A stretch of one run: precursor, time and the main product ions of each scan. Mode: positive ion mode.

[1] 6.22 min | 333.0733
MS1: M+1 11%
mass       RA
121.992    3.8
140.004    19.7
167.998    27.7
186.011    100.0
204.019    5.0
315.063    2.8

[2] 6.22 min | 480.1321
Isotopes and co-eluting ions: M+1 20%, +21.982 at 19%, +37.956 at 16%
mass       RA
104.106    3.3
121.995    3.3
140.008    4.9
168.004    11.9
186.013    49.2
204.027    3.3
234.291    3.3
265.242    3.3
270.031    3.3
287.064    3.3
308.119    3.3
315.060    56.7
316.036    3.3
333.074    100.0

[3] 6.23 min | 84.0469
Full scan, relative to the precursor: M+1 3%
mass       RA
41.040     28.4
42.035     8.2
43.007     2.8
44.014     3.8
55.021     3.8
56.051     100.0
84.047     19.8

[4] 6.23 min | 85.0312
mass       RA
40.028     20.0
41.040     20.0
42.034     100.0
44.015     20.0
44.947     17.1
45.059     17.1
46.967     17.1
48.012     17.1
50.930     17.1
51.904     17.1
52.042     17.1
52.993     20.0
56.050     80.0
57.054     100.0

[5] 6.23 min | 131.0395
mass       RA
40.028     3.3
41.040     27.7
42.042     22.4
43.019     5.0
56.050     44.4
57.054     36.5
84.047     97.9
85.049     100.0
86.035     3.3

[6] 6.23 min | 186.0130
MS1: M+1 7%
mass       RA
40.977     20.0
46.946     20.0
56.054     20.0
56.969     40.0
63.026     20.0
67.985     60.0
70.069     20.0
72.959     40.0
84.048     40.0
94.986     40.0
101.020    40.0
106.067    40.0
121.995    100.0
140.006    60.0

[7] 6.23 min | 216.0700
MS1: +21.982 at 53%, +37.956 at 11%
mass       RA
40.962     3.6
44.050     100.0
80.976     2.1
98.987     7.1

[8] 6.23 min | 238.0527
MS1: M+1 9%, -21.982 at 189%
mass       RA
44.052     11.8
49.939     11.8
59.052     11.8
62.060     11.8
76.975     11.8
87.050     11.8
93.116     11.8
98.062     11.8
98.984     11.8
115.039    11.8
120.054    11.8
120.968    11.8
126.061    35.3
195.015    100.0

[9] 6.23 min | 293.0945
mass       RA
49.913     15.2
56.011     15.2
70.073     15.2
78.967     15.2
84.047     30.4
95.063     15.2
101.076    15.2
107.093    15.2
108.021    15.2
110.073    30.4
111.865    15.2
130.054    60.9
147.089    45.7
293.094    100.0

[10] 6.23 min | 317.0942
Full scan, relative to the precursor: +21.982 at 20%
mass       RA
84.084     33.9
114.057    12.0
129.105    57.1
130.093    16.0
147.120    19.9
181.090    16.0
186.128    19.9
189.052    46.9
207.065    16.0
235.066    100.0
253.075    48.0
271.087    19.9
281.074    24.3
299.093    16.0

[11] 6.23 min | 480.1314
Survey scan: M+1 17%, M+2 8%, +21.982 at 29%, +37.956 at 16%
mass       RA
167.997    3.4
186.017    25.2
235.070    3.4
281.072    3.4
297.048    6.8
315.058    53.3
316.056    5.1
333.074    100.0

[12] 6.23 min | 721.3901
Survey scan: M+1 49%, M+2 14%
mass       RA
186.013    0.6
315.055    1.6
333.087    0.9
398.234    0.6
537.401    0.6
599.331    0.6
616.368    0.6
621.479    0.6
693.203    0.6
703.367    0.6
719.165    0.6
721.398    100.0

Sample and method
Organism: Homo sapiens
MS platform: ABI Sciex 6600 TripleTOF
Preparation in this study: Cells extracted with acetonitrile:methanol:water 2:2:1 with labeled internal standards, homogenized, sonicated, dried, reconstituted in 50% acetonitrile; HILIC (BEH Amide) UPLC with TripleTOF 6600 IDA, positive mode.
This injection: strain: MCF-7; genotype: YEATS8 knockdown; material: breast cancer cells; sample source: MCF-7 cell
Data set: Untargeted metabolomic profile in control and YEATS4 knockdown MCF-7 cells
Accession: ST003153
